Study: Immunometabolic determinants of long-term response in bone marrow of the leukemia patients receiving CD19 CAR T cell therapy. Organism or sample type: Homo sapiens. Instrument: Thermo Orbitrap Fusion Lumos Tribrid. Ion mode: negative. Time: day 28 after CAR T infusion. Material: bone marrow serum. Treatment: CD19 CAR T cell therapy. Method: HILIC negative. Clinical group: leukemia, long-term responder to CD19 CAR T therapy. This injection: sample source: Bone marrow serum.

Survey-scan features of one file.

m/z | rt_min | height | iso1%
375.2025 | 1.17 | 1.7e5 | -
263.1288 | 1.17 | 1.4e5 | -
525.3797 | 1.17 | 1.0e5 | -
477.3225 | 1.17 | 9.8e4 | -
433.2960 | 1.17 | 9.3e4 | -
265.1808 | 1.17 | 7.9e4 | -
766.5397 | 1.17 | 6.5e4 | -
215.1652 | 1.18 | 4.9e5 | -
385.2384 | 1.18 | 1.1e5 | -
201.1497 | 1.18 | 9.1e4 | -
390.2727 | 1.18 | 8.9e4 | -
788.5458 | 1.18 | 8.5e4 | -
154.0986 | 1.18 | 2.7e5 | -
790.5612 | 1.18 | 2.5e5 | 47
303.1462 | 1.18 | 1.3e5 | -
342.2473 | 1.18 | 7.0e4 | -
331.1917 | 1.19 | 4.7e5 | 23
421.2238 | 1.19 | 4.0e5 | 34
538.3520 | 1.19 | 1.2e5 | -
259.9993 | 1.19 | 1.2e5 | -
626.3477 | 1.19 | 9.1e4 | -
243.1602 | 1.19 | 6.6e4 | -
508.3410 | 1.20 | 7.4e5 | 28
132.9234 | 1.20 | 6.0e5 | -
604.3625 | 1.20 | 3.7e5 | 34
333.2073 | 1.20 | 2.8e5 | -
288.0089 | 1.20 | 2.3e5 | -
98.9392 | 1.20 | 1.5e5 | -
225.0077 | 1.20 | 7.5e4 | -
506.3254 | 1.21 | 8.5e5 | 23
602.3475 | 1.21 | 7.1e5 | 33
289.9991 | 1.21 | 3.7e5 | -
181.9917 | 1.21 | 3.7e5 | -
131.9443 | 1.21 | 2.0e5 | -
568.3625 | 1.21 | 1.6e5 | -
151.0513 | 1.21 | 1.5e5 | -
464.3149 | 1.21 | 1.4e5 | -
314.1229 | 1.21 | 1.3e5 | -
180.1031 | 1.21 | 1.2e5 | -
287.2228 | 1.21 | 1.1e5 | -
474.9644 | 1.21 | 1.1e5 | -
566.3834 | 1.21 | 8.9e4 | -
229.1445 | 1.21 | 8.7e4 | -
188.1374 | 1.21 | 8.0e4 | -
186.1137 | 1.21 | 7.2e4 | -
504.3101 | 1.22 | 7.6e5 | 31
298.0151 | 1.22 | 5.4e5 | 18
248.0801 | 1.22 | 3.2e5 | 38
500.2790 | 1.22 | 2.8e5 | -
225.0597 | 1.22 | 2.8e5 | -
284.2231 | 1.22 | 2.8e5 | -
217.0423 | 1.22 | 2.4e5 | -
528.3101 | 1.22 | 2.2e5 | -
524.2789 | 1.22 | 2.0e5 | -
450.0942 | 1.22 | 2.0e5 | -
393.2919 | 1.22 | 1.8e5 | -
509.2889 | 1.22 | 1.3e5 | -
526.2938 | 1.22 | 1.1e5 | -
257.1758 | 1.22 | 1.1e5 | -
530.3256 | 1.22 | 8.5e4 | -
257.9836 | 1.22 | 7.8e4 | -
473.2842 | 1.22 | 7.5e4 | -
225.0697 | 1.23 | 4.6e5 | 25
179.0382 | 1.23 | 3.6e5 | -
478.2943 | 1.23 | 3.3e5 | -
169.1234 | 1.23 | 2.1e5 | -
411.1851 | 1.23 | 1.7e5 | -
250.1449 | 1.23 | 1.4e5 | -
476.2787 | 1.23 | 1.3e5 | -
263.9400 | 1.23 | 9.6e4 | -
234.1580 | 1.23 | 7.0e4 | -
235.1215 | 1.24 | 3.4e5 | -
294.0555 | 1.24 | 2.0e5 | -
279.2410 | 1.24 | 1.3e5 | -
89.0268 | 1.24 | 1.1e5 | -
166.0146 | 1.24 | 1.1e5 | -
114.9364 | 1.24 | 9.6e4 | -
267.0157 | 1.24 | 9.1e4 | -
94.9950 | 1.24 | 9.1e4 | -
171.0663 | 1.24 | 8.9e4 | -
136.9913 | 1.24 | 8.3e4 | -
166.9937 | 1.24 | 8.2e4 | -
165.0921 | 1.25 | 6.7e5 | -
383.1059 | 1.25 | 3.8e5 | -
281.2566 | 1.25 | 1.6e5 | -
209.1547 | 1.25 | 1.6e5 | -
82.9541 | 1.25 | 1.3e5 | -
116.9335 | 1.25 | 1.0e5 | -
279.2508 | 1.25 | 9.6e4 | -
135.9710 | 1.25 | 9.5e4 | -
284.0832 | 1.25 | 9.1e4 | -
255.2403 | 1.25 | 8.7e4 | -
131.0350 | 1.25 | 7.7e4 | -
76.9700 | 1.25 | 6.5e4 | -
313.2387 | 1.26 | 7.3e5 | -
269.2486 | 1.26 | 4.1e5 | 21
93.0094 | 1.26 | 3.2e5 | -
375.1847 | 1.26 | 3.1e5 | -
561.4883 | 1.26 | 2.9e5 | 47
279.1967 | 1.26 | 2.9e5 | -
